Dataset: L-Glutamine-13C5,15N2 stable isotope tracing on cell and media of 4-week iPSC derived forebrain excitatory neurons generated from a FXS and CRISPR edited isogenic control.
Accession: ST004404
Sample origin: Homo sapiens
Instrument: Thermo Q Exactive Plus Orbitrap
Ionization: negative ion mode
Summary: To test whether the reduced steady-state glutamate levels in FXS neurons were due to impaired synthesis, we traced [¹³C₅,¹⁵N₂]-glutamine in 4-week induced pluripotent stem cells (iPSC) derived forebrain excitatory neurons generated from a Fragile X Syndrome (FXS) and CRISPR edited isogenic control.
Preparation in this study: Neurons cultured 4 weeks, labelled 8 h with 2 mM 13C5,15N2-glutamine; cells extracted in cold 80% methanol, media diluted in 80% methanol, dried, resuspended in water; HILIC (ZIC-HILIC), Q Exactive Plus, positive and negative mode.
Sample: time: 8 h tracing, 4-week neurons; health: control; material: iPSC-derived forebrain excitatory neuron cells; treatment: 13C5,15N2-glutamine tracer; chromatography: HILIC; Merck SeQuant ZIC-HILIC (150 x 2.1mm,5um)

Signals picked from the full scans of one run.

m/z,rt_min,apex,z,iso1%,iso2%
145.059,2.57,1.3e5,-,-,-
115.058,2.57,1.2e5,-,-,-
134.058,2.57,1.2e5,-,-,-
133.065,2.57,1.2e5,-,-,-
199.081,2.57,1.1e5,-,-,-
235.083,2.57,1.1e5,-,-,-
256.121,2.57,9.3e4,-,-,-
103.039,2.57,9.3e4,-,-,-
228.100,2.57,8.8e4,-,-,-
224.057,2.57,8.7e4,-,-,-
139.050,2.60,5.1e5,-,-,-
158.035,2.60,3.7e5,-,-,-
242.105,2.60,2.9e5,-,-,-
123.066,2.60,2.8e5,-,-,-
219.088,2.60,2.0e5,-,-,-
195.067,2.60,1.8e5,-,-,-
181.051,2.60,1.8e5,-,-,-
186.041,2.60,1.6e5,-,-,-
197.057,2.60,1.4e5,-,-,-
180.041,2.60,1.4e5,-,-,-
206.068,2.60,1.4e5,-,-,-
153.066,2.60,1.3e5,-,-,-
194.056,2.60,1.3e5,-,-,-
148.070,2.60,1.2e5,-,-,-
215.057,2.60,1.2e5,-,-,-
139.014,2.60,1.2e5,-,-,-
175.025,2.60,1.1e5,-,-,-
175.098,2.60,1.1e5,-,-,-
188.065,2.60,1.1e5,-,-,-
125.054,2.60,1.1e5,-,-,-
221.068,2.60,1.0e5,-,-,-
205.109,2.60,9.6e4,-,-,-
188.046,2.60,9.4e4,-,-,-
151.039,2.60,8.6e4,-,-,-
117.020,2.62,4.2e5,-,-,-
266.116,2.62,1.9e5,-,-,-
215.068,2.62,1.6e5,-,-,-
278.116,2.62,1.5e5,-,-,-
179.093,2.62,1.1e5,-,-,-
201.041,2.62,1.0e5,-,-,-
